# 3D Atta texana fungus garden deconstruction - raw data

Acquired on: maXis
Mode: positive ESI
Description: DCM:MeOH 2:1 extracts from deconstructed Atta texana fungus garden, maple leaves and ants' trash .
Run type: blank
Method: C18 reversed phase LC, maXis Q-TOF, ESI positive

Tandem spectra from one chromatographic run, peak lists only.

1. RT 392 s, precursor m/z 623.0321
125.9916: 4,
269.9370: 4,
274.9324: 3,
287.9458: 5,
289.9427: 8,
290.9270: 4,
291.9405: 4,
311.9466: 4,
329.9568: 4,
331.9537: 12,
333.9494: 5,
351.9591: 10,
353.9544: 6,
373.9635: 4,
393.9700: 22,
395.9648: 4,
413.9773: 15,
415.9737: 15,
455.9873: 22,
457.9821: 6,
475.9941: 22,
477.9889: 39,
478.9892: 5,
540.0059: 100,
541.0076: 13,
558.0163: 33,
559.0199: 4,
623.0323: 92

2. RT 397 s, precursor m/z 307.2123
121.0138: 4,
137.0083: 5,
153.0042: 4,
155.0188: 23,
156.0175: 8,
156.9964: 7,
157.0160: 3,
171.0147: 100,
172.0155: 12,
172.9901: 2,
173.0138: 6,
194.0260: 3,
221.1014: 2,
223.1158: 3,
225.1162: 3,
239.1131: 10,
305.2076: 4

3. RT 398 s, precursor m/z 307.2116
95.0873: 2,
104.9800: 3,
121.0108: 4,
137.0086: 8,
137.1314: 3,
139.0224: 5,
155.0198: 20,
156.9987: 7,
171.0136: 100,
172.0161: 12,
173.0120: 11,
178.1330: 2,
193.1900: 2,
205.1253: 2,
223.1201: 6,
224.1180: 3,
239.1136: 6,
240.1196: 3,
305.2437: 3

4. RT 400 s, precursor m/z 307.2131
109.0662: 3,
123.0076: 4,
125.0948: 4,
128.1069: 3,
133.1003: 3,
137.0062: 5,
153.0025: 11,
154.0037: 4,
155.0194: 30,
156.0159: 8,
157.0132: 3,
166.1255: 3,
171.0138: 100,
172.0118: 10,
173.0081: 8,
178.0333: 3,
178.1262: 3,
183.0594: 3,
203.2059: 3,
207.1077: 3,
207.1347: 4,
234.1423: 4,
239.1127: 3,
247.1073: 3,
290.1517: 3,
293.1792: 4,
305.2372: 3,
305.3039: 9

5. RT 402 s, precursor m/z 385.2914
107.0867: 1,
109.0639: 1,
114.0117: 1,
138.1323: 1,
149.0212: 1,
149.1337: 1,
239.1372: 1,
274.1202: 1,
309.9973: 1,
324.3247: 15,
325.3293: 3,
327.0785: 1,
327.2676: 1,
328.0783: 1,
365.3123: 1,
383.4005: 1,
385.2924: 100

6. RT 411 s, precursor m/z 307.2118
121.0125: 6,
121.1007: 2,
137.0068: 6,
139.0052: 2,
153.0026: 7,
155.0187: 18,
156.0183: 2,
156.9977: 6,
171.0140: 100,
172.0112: 13,
172.9908: 2,
173.0097: 4,
205.1134: 3,
223.1182: 8,
239.1145: 6,
240.1146: 2,
305.1580: 3,
305.2468: 3,
305.3034: 12

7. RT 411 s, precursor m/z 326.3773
97.0643: 1,
117.0361: 1,
131.0545: 1,
145.0655: 1,
155.0194: 1,
156.0228: 1,
171.0110: 1,
173.0085: 1,
184.2096: 2,
186.2204: 24,
187.2247: 3,
197.1244: 1,
223.1171: 1,
235.2065: 1,
310.3065: 1,
324.3477: 1,
326.3770: 100

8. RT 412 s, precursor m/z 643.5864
121.0137: 3,
125.0955: 3,
137.0083: 5,
139.0245: 2,
153.0010: 6,
155.0181: 28,
156.0191: 4,
156.9995: 7,
171.0137: 100,
172.0146: 16,
173.0119: 14,
194.0259: 2,
207.0956: 2,
247.0076: 3,
275.1987: 2,
297.2588: 2,
311.2553: 3,
333.2352: 2,
347.2607: 3,
367.2263: 2,
389.2842: 3,
391.3059: 33,
392.3062: 8,
393.3053: 5,
408.3084: 2,
643.5844: 8

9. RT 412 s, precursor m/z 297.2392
95.0875: 9,
97.1011: 6,
109.1030: 14,
121.1044: 5,
128.0644: 5,
131.0827: 5,
131.1249: 4,
135.1183: 6,
137.0908: 6,
161.0740: 6,
218.1121: 8,
225.0417: 11,
240.9504: 7,
248.9833: 6,
250.9678: 13,
257.2442: 7,
258.2813: 7,
267.0005: 30,
267.0407: 5,
267.9853: 5,
268.9782: 100,
269.9772: 22,
280.2711: 4,
282.2773: 8,
283.0386: 24,
284.0301: 10,
285.0066: 35,
286.0183: 12

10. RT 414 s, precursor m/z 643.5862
121.0137: 3,
137.0069: 4,
139.0256: 4,
153.0059: 5,
155.0189: 35,
156.0204: 3,
171.0137: 100,
172.0139: 12,
173.0126: 8,
321.2361: 2,
391.3067: 30,
392.3080: 10,
393.3105: 3,
394.3060: 2,
407.2985: 3,
643.5910: 8

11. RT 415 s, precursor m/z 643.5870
137.0075: 5,
153.0039: 4,
155.0194: 20,
156.0181: 2,
171.0141: 100,
172.0148: 12,
173.0125: 7,
189.0248: 2,
194.0315: 3,
207.0891: 3,
389.2931: 3,
390.2905: 2,
391.3058: 22,
392.3076: 6,
407.3017: 3,
643.5960: 4

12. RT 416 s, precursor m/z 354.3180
97.0469: 7,
99.0620: 21,
101.0430: 10,
107.0517: 5,
111.0627: 9,
111.1180: 11,
113.0766: 6,
117.0731: 100,
118.0729: 17,
119.0843: 5,
121.0657: 7,
125.1299: 5,
127.0895: 5,
129.0696: 5,
131.0522: 5,
131.0895: 44,
132.0913: 8,
135.0823: 20,
141.1077: 7,
145.1035: 23,
147.0842: 22,
149.0979: 14,
161.0985: 5,
164.1160: 7,
229.1952: 6,
303.2719: 7,
313.2912: 17,
331.3016: 10

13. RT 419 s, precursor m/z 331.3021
121.0143: 6,
137.0097: 6,
139.0218: 3,
153.0014: 8,
155.0184: 33,
156.0181: 3,
156.9979: 3,
171.0139: 100,
172.0135: 10,
173.0148: 11,
223.1179: 6,
239.1116: 8,
307.2116: 4

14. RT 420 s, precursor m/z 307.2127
121.0135: 6,
137.0093: 6,
149.0228: 4,
153.0032: 7,
155.0185: 27,
156.0172: 3,
171.0143: 100,
172.0161: 11,
172.9899: 3,
173.0146: 5,
189.0266: 3,
223.1151: 4,
239.1120: 6

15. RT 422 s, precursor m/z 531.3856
95.0790: 3,
123.0809: 3,
147.1179: 7,
175.1473: 2,
176.0417: 2,
186.0827: 2,
213.0070: 2,
219.2172: 3,
244.1419: 3,
251.0451: 9,
275.1928: 2,
281.2381: 2,
283.1723: 2,
284.2136: 2,
291.2405: 6,
307.1082: 14,
333.1898: 2,
353.1715: 2,
363.1711: 17,
381.1773: 2,
405.2067: 2,
417.3357: 2,
419.2325: 6,
447.4015: 2,
464.2549: 2,
513.3127: 2,
529.3773: 6,
531.3867: 100

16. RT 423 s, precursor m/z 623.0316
171.0140: 8,
269.9370: 5,
287.9476: 6,
289.9439: 7,
290.9296: 4,
291.9391: 5,
329.9574: 3,
331.9538: 13,
333.9504: 4,
351.9599: 10,
353.9574: 4,
373.9657: 4,
393.9704: 22,
395.9658: 5,
413.9753: 14,
415.9730: 13,
455.9881: 20,
457.9824: 6,
475.9931: 24,
477.9891: 38,
478.9870: 5,
540.0060: 100,
541.0096: 12,
558.0181: 34,
559.0211: 5,
623.0320: 92

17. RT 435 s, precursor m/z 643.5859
121.0154: 4,
137.0083: 4,
153.0020: 5,
155.0185: 27,
156.0185: 3,
156.9980: 2,
157.0178: 2,
171.0138: 100,
172.0143: 14,
173.0126: 7,
189.0249: 2,
389.2897: 3,
391.3040: 31,
392.3073: 9,
393.3049: 4,
643.5855: 7

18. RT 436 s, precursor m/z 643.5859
121.0123: 3,
137.0083: 6,
153.0028: 8,
155.0185: 23,
156.0187: 3,
171.0140: 100,
172.0144: 14,
173.0101: 6,
391.3050: 27,
392.3109: 10,
393.3019: 3,
407.2997: 4,
643.5865: 6

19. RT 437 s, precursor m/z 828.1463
99.0826: 3,
121.1018: 6,
141.0524: 5,
155.0675: 6,
158.0567: 3,
185.0783: 12,
197.0798: 4,
199.0922: 5,
200.0998: 10,
204.0728: 3,
213.1038: 5,
215.0890: 4,
229.1093: 4,
232.0908: 11,
253.1579: 4,
271.1735: 4,
273.1309: 10,
330.1840: 18,
331.1897: 4,
353.2672: 5,
399.2104: 4,
427.2461: 5,
429.2517: 4,
488.2547: 3,
497.2745: 12,
498.2739: 4,
501.3260: 5,
828.1474: 100

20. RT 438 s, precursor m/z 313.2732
95.0847: 4,
109.1016: 5,
135.0445: 2,
207.0321: 4,
223.0283: 3,
225.0418: 59,
226.0433: 11,
227.0228: 16,
228.0214: 3,
229.0021: 8,
247.0129: 6,
248.9871: 9,
257.2493: 2,
265.0199: 15,
266.0177: 3,
266.9995: 58,
267.9996: 11,
268.9949: 11,
281.0505: 12,
282.0548: 4,
283.0303: 100,
284.0293: 42,
285.0282: 17,
299.0609: 68,
300.0614: 25,
301.0573: 13,
313.2709: 14

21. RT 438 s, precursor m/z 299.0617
107.0862: 3,
121.1001: 3,
133.1014: 5,
207.0275: 3,
209.0067: 4,
223.0230: 3,
225.0419: 33,
226.0433: 7,
227.0254: 5,
228.9964: 3,
237.2214: 3,
247.0106: 3,
247.2406: 3,
248.9887: 3,
265.0197: 14,
266.0198: 6,
266.9995: 63,
268.0016: 16,
268.9971: 8,
269.9967: 4,
281.0529: 16,
282.0482: 6,
282.2768: 3,
283.0311: 72,
284.0294: 31,
285.0283: 16,
286.0196: 4,
299.0615: 100

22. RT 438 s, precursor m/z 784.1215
126.0650: 2,
139.0735: 2,
141.0513: 2,
156.0757: 5,
169.0819: 9,
184.0761: 5,
185.0768: 8,
186.0867: 1,
187.0332: 3,
187.0565: 1,
187.0922: 1,
188.0700: 1,
199.0938: 2,
213.1063: 2,
215.1185: 1,
229.1058: 12,
286.1632: 19,
287.1634: 3,
450.3032: 1,
451.3194: 1,
453.2945: 3,
455.3100: 2,
457.2540: 3,
553.9995: 1,
556.0022: 2,
781.5153: 2,
782.5026: 1,
784.1205: 100

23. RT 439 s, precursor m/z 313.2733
95.0855: 11,
107.0888: 9,
109.1023: 6,
146.0974: 12,
161.0943: 8,
207.0322: 6,
222.1268: 24,
225.0423: 79,
226.0452: 22,
227.0240: 22,
229.0031: 12,
237.1496: 17,
247.0139: 11,
257.2474: 7,
258.2253: 9,
265.0186: 12,
266.0198: 6,
266.9998: 100,
268.0013: 17,
268.9937: 8,
281.0512: 13,
283.0289: 92,
284.0304: 31,
285.0368: 6,
299.0617: 70,
300.0637: 16,
301.0604: 9,
313.2774: 17

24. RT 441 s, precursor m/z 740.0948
111.0401: 3,
112.0517: 2,
125.0559: 4,
135.1140: 1,
138.0890: 5,
141.0520: 9,
154.0856: 1,
155.0677: 3,
169.0841: 2,
170.0921: 10,
185.0793: 9,
186.0863: 1,
200.1022: 6,
202.0794: 3,
228.9967: 1,
232.0949: 2,
242.1360: 37,
243.1375: 5,
256.1507: 1,
257.1606: 2,
299.0601: 1,
335.2501: 1,
394.2803: 1,
554.0122: 2,
736.5475: 1,
737.4575: 1,
737.5218: 1,
740.0934: 100

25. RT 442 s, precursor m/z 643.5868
121.0151: 5,
137.0083: 5,
152.9995: 4,
155.0185: 29,
156.0194: 3,
156.9993: 4,
157.0136: 3,
171.0138: 100,
172.0126: 10,
173.0108: 5,
189.0246: 2,
391.3035: 24,
392.3091: 7,
393.3030: 2,
407.2994: 2,
643.5878: 5

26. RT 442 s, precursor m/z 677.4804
204.0799: 5,
232.0742: 15,
233.0776: 3,
248.0923: 4,
266.0999: 21,
267.1038: 5,
310.0978: 4,
313.2663: 4,
319.2617: 4,
347.2576: 3,
349.2366: 3,
376.3189: 2,
377.3224: 2,
378.0306: 2,
459.3175: 4,
487.3390: 2,
501.3745: 3,
518.3710: 3,
544.3609: 7,
546.3506: 3,
562.3704: 24,
563.3676: 14,
564.3777: 9,
565.3792: 3,
577.5281: 3,
675.3359: 3,
675.5106: 3,
677.4786: 100

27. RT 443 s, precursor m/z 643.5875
121.0145: 4,
137.0075: 3,
153.0041: 8,
155.0188: 25,
156.0188: 3,
157.0185: 2,
171.0137: 100,
172.0140: 11,
173.0099: 7,
189.0274: 3,
194.0280: 2,
391.3042: 33,
392.3088: 10,
393.3032: 2,
407.3022: 3,
643.5887: 9

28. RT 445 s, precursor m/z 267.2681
95.0838: 57,
107.0887: 36,
109.1013: 100,
110.1060: 53,
120.0802: 30,
122.0951: 32,
135.1054: 40,
137.1292: 32,
145.0822: 28,
145.1045: 33,
147.1152: 34,
148.0843: 37,
151.1133: 39,
168.0692: 37,
168.1407: 30,
170.0973: 36,
170.9969: 35,
193.1079: 29,
196.0663: 33,
199.1078: 27,
200.1983: 31,
206.1660: 41,
208.2073: 29,
210.1480: 40,
233.2264: 34,
234.1217: 29,
236.1451: 57,
248.0442: 30

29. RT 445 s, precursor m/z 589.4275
155.0774: 3,
155.1068: 3,
167.1093: 2,
173.1289: 3,
177.1316: 2,
179.0693: 2,
186.1391: 3,
187.0818: 2,
189.0737: 3,
232.1326: 3,
239.0921: 4,
241.1266: 4,
259.1858: 2,
291.2257: 3,
305.2458: 26,
306.2473: 13,
314.2764: 3,
319.2681: 5,
336.2506: 2,
434.2565: 3,
472.3086: 2,
533.2411: 2,
558.0085: 8,
559.0488: 2,
560.0247: 2,
586.4043: 3,
587.3982: 6,
589.4268: 100

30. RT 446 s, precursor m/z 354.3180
97.0460: 26,
97.1022: 12,
99.0619: 25,
100.0657: 6,
101.0405: 9,
103.0583: 10,
107.0510: 5,
111.0620: 5,
111.1168: 10,
113.0775: 14,
115.0577: 7,
117.0726: 100,
118.0736: 10,
121.0677: 9,
131.0894: 37,
135.0832: 19,
137.1369: 4,
145.1034: 8,
147.0842: 14,
149.0970: 10,
161.0968: 5,
175.1493: 5,
229.1955: 5,
243.2160: 5,
295.2818: 8,
313.2890: 12,
314.2916: 5,
331.3031: 16

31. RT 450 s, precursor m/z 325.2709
97.0283: 3,
100.0841: 4,
109.0997: 4,
110.1098: 4,
111.1155: 4,
121.0645: 3,
129.0684: 4,
137.1379: 3,
149.1303: 3,
152.1449: 4,
157.1022: 2,
167.1418: 3,
174.1399: 3,
175.1570: 2,
186.2269: 3,
197.1299: 4,
197.1936: 3,
208.1734: 3,
209.1393: 3,
213.1676: 2,
251.1677: 3,
253.0490: 3,
283.2561: 2,
285.2771: 3,
312.1837: 3,
323.2122: 4,
323.2991: 3,
325.2701: 100

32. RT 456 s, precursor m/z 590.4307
109.1004: 8,
115.0763: 9,
117.0919: 100,
118.0935: 6,
119.0891: 6,
131.0842: 7,
159.1110: 8,
165.0880: 6,
175.1317: 69,
197.1337: 6,
225.1060: 6,
233.1770: 47,
245.2276: 6,
265.1088: 9,
279.0868: 6,
279.1201: 7,
291.2160: 10,
303.0348: 6,
306.2573: 10,
349.2634: 7,
363.1860: 8,
419.2931: 6,
421.2356: 6,
442.3188: 6,
493.3861: 14,
533.2513: 30,
534.2568: 6,
587.3909: 7

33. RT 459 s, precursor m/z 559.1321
113.0724: 3,
167.0571: 2,
223.0641: 6,
224.0629: 8,
225.0419: 14,
226.0544: 4,
227.0410: 7,
228.0394: 2,
283.0414: 4,
285.0107: 5,
286.0117: 5,
287.0080: 5,
288.0090: 3,
299.0648: 5,
300.0615: 6,
301.0583: 11,
302.0651: 5,
303.0243: 2,
303.0575: 4,
355.0711: 3,
356.0731: 7,
357.0673: 14,
358.0681: 3,
359.0773: 3,
372.1096: 2,
377.2283: 2,
557.4080: 9,
559.1307: 100

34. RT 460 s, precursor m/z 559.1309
95.0865: 2,
117.0709: 2,
166.0953: 2,
223.0650: 9,
224.0688: 2,
225.0435: 9,
226.0452: 7,
227.0411: 10,
228.0423: 4,
229.0397: 2,
283.0481: 3,
285.0070: 6,
286.0073: 2,
287.0057: 9,
299.0619: 5,
300.0629: 7,
301.0623: 12,
302.0595: 3,
303.0220: 3,
305.0152: 3,
355.0660: 3,
356.0754: 3,
357.0683: 10,
358.0660: 2,
359.0671: 2,
374.0940: 2,
557.3937: 2,
559.1315: 100

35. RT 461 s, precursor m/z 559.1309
167.0549: 2,
223.0640: 9,
224.0632: 3,
225.0454: 11,
226.0434: 6,
227.0391: 10,
228.0413: 3,
229.0362: 2,
268.9823: 2,
285.0131: 5,
286.0116: 5,
287.0072: 8,
299.0621: 7,
300.0633: 5,
301.0605: 13,
302.0603: 5,
303.0185: 2,
303.0648: 2,
304.0229: 4,
305.0168: 4,
355.0691: 4,
356.0674: 5,
357.0694: 16,
358.0665: 7,
359.0648: 2,
361.0239: 2,
375.0847: 2,
559.1312: 100

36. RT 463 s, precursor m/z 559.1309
223.0636: 6,
224.0644: 4,
225.0465: 8,
226.0443: 4,
227.0409: 6,
228.0405: 1,
268.9944: 1,
283.0490: 1,
285.0099: 4,
286.0086: 3,
287.0074: 5,
288.0070: 2,
299.0625: 6,
300.0620: 5,
301.0598: 9,
302.0605: 3,
303.0215: 1,
303.0603: 1,
304.0213: 1,
305.0175: 2,
355.0705: 3,
356.0707: 3,
357.0685: 10,
358.0691: 5,
359.0653: 2,
373.0984: 2,
375.0771: 1,
559.1312: 100

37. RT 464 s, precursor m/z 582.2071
167.0551: 51,
168.0554: 7,
169.0515: 6,
223.0613: 21,
225.0441: 16,
227.0382: 6,
239.0933: 13,
281.0525: 15,
282.0492: 5,
285.0128: 8,
286.0103: 5,
299.0609: 100,
300.0625: 36,
301.0589: 24,
302.0616: 6,
303.0211: 5,
344.9753: 13,
345.9719: 12,
346.9756: 7,
347.9757: 5,
355.0708: 22,
356.0718: 9,
357.0709: 4,
359.0273: 11,
373.0780: 5,
415.0342: 9,
416.0326: 6,
417.0359: 5

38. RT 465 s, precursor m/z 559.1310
167.0549: 2,
223.0640: 12,
224.0618: 7,
225.0469: 14,
226.0464: 6,
227.0390: 9,
228.0464: 2,
284.0479: 2,
285.0089: 4,
286.0137: 4,
287.0084: 8,
288.0059: 2,
299.0614: 10,
300.0627: 6,
301.0594: 14,
302.0582: 4,
303.0570: 2,
305.0201: 3,
355.0744: 3,
356.0703: 4,
357.0679: 10,
358.0689: 6,
360.0744: 2,
363.0221: 2,
373.0877: 2,
556.3890: 2,
557.3873: 2,
559.1314: 100

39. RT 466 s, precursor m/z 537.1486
95.0866: 6,
167.0517: 8,
207.0304: 11,
223.0638: 57,
224.0635: 20,
225.0444: 68,
226.0417: 22,
227.0349: 12,
239.0961: 7,
266.9983: 10,
268.9806: 13,
269.9818: 6,
281.0494: 11,
282.2817: 8,
283.0324: 8,
285.0099: 100,
286.0102: 26,
287.0069: 10,
299.0603: 78,
300.0648: 20,
301.0601: 13,
303.0212: 36,
355.0707: 78,
356.0714: 23,
357.0724: 17,
371.1004: 10,
373.0793: 15,
535.3526: 12

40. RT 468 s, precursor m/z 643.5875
121.0139: 4,
137.0088: 6,
153.0037: 8,
155.0194: 34,
156.0184: 3,
156.9987: 3,
171.0143: 100,
172.0153: 13,
173.0113: 7,
189.0243: 3,
284.3002: 2,
391.3057: 45,
392.3081: 13,
393.3067: 4,
407.2997: 3,
641.4333: 11,
641.9344: 9,
643.5882: 11

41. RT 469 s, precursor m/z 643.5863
121.0143: 3,
137.0090: 6,
153.0033: 7,
155.0196: 25,
156.0206: 3,
171.0144: 100,
172.0148: 11,
173.0090: 4,
189.0242: 2,
391.3052: 37,
392.3077: 10,
393.3048: 3,
407.3008: 4,
641.4362: 7,
641.9368: 4,
643.5880: 10

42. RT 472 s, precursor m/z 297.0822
95.0860: 3,
113.0592: 3,
153.0912: 3,
207.0312: 3,
209.0178: 2,
223.0249: 4,
225.0425: 29,
226.0476: 5,
227.0212: 8,
229.0000: 3,
247.0133: 3,
248.9906: 8,
249.9870: 3,
265.0176: 11,
266.0226: 6,
267.0001: 54,
268.0002: 11,
268.9938: 7,
281.0490: 12,
282.0505: 6,
283.0296: 100,
284.0294: 36,
285.0254: 15,
286.0314: 3,
295.1576: 2

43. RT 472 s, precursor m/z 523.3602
109.1009: 10,
124.0732: 6,
131.0877: 6,
132.1006: 7,
149.0529: 7,
167.0542: 38,
168.0577: 10,
175.1475: 7,
210.0757: 6,
223.0678: 6,
227.0431: 10,
237.1499: 6,
247.1332: 6,
299.0667: 7,
313.2632: 11,
328.9669: 6,
344.9747: 10,
346.9727: 7,
361.0300: 16,
417.0382: 7,
418.9934: 10,
441.3628: 14,
463.3015: 7,
483.3170: 8,
483.3748: 7,
505.3797: 8,
521.3703: 8,
523.3629: 100

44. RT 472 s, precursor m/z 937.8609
179.0000: 6,
197.0120: 31,
198.0108: 11,
198.9875: 11,
201.0077: 5,
213.0068: 28,
214.0039: 10,
214.9838: 11,
215.0176: 6,
217.0023: 15,
229.0009: 39,
230.0030: 8,
231.0143: 25,
232.0153: 9,
232.9952: 37,
233.9962: 5,
247.0123: 75,
248.0116: 15,
248.9973: 9,
435.2771: 23,
436.2762: 5,
437.2752: 6,
449.2952: 28,
450.2969: 5,
451.2906: 7,
530.4049: 4,
639.2479: 4,
937.8589: 100

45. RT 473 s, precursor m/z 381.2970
119.0826: 6,
121.1026: 5,
125.1319: 6,
131.0872: 5,
133.1002: 7,
142.1267: 5,
145.0454: 4,
145.1026: 8,
157.1008: 7,
159.1227: 12,
175.1107: 4,
179.1084: 4,
183.1565: 6,
187.1463: 5,
198.0968: 5,
199.1653: 5,
201.1649: 8,
205.1204: 4,
209.0539: 8,
213.0473: 5,
217.0725: 6,
242.0348: 5,
317.3328: 6,
321.3392: 5,
341.2318: 5,
341.3271: 5,
378.9935: 5,
381.2927: 100

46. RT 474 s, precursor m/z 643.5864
121.0126: 2,
137.0085: 7,
153.0043: 5,
155.0185: 23,
156.9987: 3,
171.0139: 100,
172.0137: 7,
173.0120: 5,
391.3048: 23,
392.3096: 8,
643.5894: 9

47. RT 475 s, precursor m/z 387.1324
147.0657: 4,
149.0457: 18,
150.0434: 2,
165.0733: 3,
167.0553: 100,
168.0559: 13,
169.0540: 5,
225.0420: 9,
226.0385: 2,
227.0202: 2,
265.0163: 3,
266.9999: 3,
281.0515: 11,
282.0534: 3,
283.0300: 21,
284.0287: 3,
285.0217: 2,
296.3338: 2,
299.0621: 89,
300.0620: 20,
301.0598: 12,
302.0536: 2,
385.2361: 7

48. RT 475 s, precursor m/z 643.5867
121.0147: 5,
137.0084: 5,
139.0248: 3,
153.0034: 5,
155.0192: 26,
156.0182: 3,
156.9981: 3,
171.0140: 100,
172.0139: 11,
173.0133: 8,
391.3065: 39,
392.3059: 17,
393.3091: 2,
407.2993: 3,
641.4191: 2,
643.5889: 10

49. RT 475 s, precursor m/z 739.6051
153.1692: 3,
167.0489: 4,
171.0084: 4,
175.0914: 3,
177.0928: 3,
219.0982: 3,
225.0349: 4,
229.1291: 3,
230.9769: 3,
247.0082: 3,
279.1585: 3,
297.1476: 3,
299.0638: 7,
300.0550: 4,
303.0190: 4,
317.1589: 3,
355.0643: 3,
359.0289: 5,
375.3219: 9,
377.2820: 3,
379.2778: 6,
381.2977: 100,
382.2994: 20,
383.2972: 5,
385.2394: 26,
386.2389: 3,
736.4701: 5,
737.5077: 6

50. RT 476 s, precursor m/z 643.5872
121.0126: 5,
137.0096: 3,
153.0040: 6,
155.0189: 25,
156.0204: 3,
156.9999: 2,
171.0136: 100,
172.0147: 11,
173.0113: 6,
194.0280: 2,
391.3051: 25,
392.3069: 8,
393.3064: 3,
407.2996: 3,
643.5880: 4

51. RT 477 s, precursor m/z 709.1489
223.0634: 7,
224.0655: 5,
225.0590: 6,
227.0442: 3,
285.0116: 4,
299.0602: 4,
300.0643: 5,
301.0567: 11,
302.0637: 3,
347.2927: 13,
348.2935: 3,
349.2668: 2,
355.0706: 9,
356.0687: 9,
357.0675: 14,
359.0272: 3,
360.0303: 4,
361.0251: 7,
362.0290: 3,
373.0861: 3,
385.2377: 6,
429.0919: 2,
431.0920: 3,
705.5069: 10,
706.5081: 6,
707.1649: 4,
707.5164: 4,
709.1493: 100
